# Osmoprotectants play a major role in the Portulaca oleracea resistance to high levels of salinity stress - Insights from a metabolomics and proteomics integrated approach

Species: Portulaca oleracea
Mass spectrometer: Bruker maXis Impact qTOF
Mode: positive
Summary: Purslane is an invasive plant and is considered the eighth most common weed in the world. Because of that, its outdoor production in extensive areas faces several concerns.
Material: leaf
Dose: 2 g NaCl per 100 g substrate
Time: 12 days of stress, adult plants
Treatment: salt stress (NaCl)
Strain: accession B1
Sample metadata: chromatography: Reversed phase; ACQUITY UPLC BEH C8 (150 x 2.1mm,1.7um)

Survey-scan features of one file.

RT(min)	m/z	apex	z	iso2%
4.56	517.436	1.6e3	-	-
4.57	663.452	4.0e4	1	11
4.57	680.479	1.7e4	1	16
4.57	685.434	7.5e3	1	17
4.58	701.408	1.1e4	1	-
4.59	471.791	1.7e3	-	-
4.61	805.578	3.5e3	1	30
4.61	800.622	2.5e3	1	-
4.63	630.456	2.9e3	1	-
4.63	821.552	1.8e3	-	-
4.63	609.526	1.7e3	-	-
4.66	629.452	7.0e3	-	-
4.66	608.523	4.0e3	-	-
4.66	774.599	1.8e3	-	-
4.66	613.479	4.2e3	1	19
4.70	722.515	1.6e3	-	-
4.71	455.421	2.1e3	-	-
4.71	778.230	1.7e3	-	-
4.73	634.539	4.6e3	1	-
4.73	639.493	4.3e3	1	-
4.73	427.392	3.3e3	-	-
4.73	489.804	2.1e3	-	-
4.74	655.468	5.4e3	1	25
4.74	415.429	1.8e3	1	-
4.74	409.382	1.7e3	-	-
4.79	294.938	3.3e3	-	-
4.80	356.908	1.6e3	-	-
4.81	445.366	2.3e3	-	-
4.94	429.372	5.5e3	1	-
4.95	800.554	3.9e3	1	-
4.95	800.613	1.9e3	-	-
4.97	785.583	1.0e4	-	-
4.98	762.599	4.3e5	1	10
5.00	920.555	5.7e3	1	23
5.00	852.567	4.9e3	1	-
5.00	784.580	1.9e4	-	-
5.00	765.608	9.4e3	1	-
5.01	763.297	1.7e3	1	-
5.02	868.673	2.6e3	-	-
5.06	383.366	3.0e3	-	-
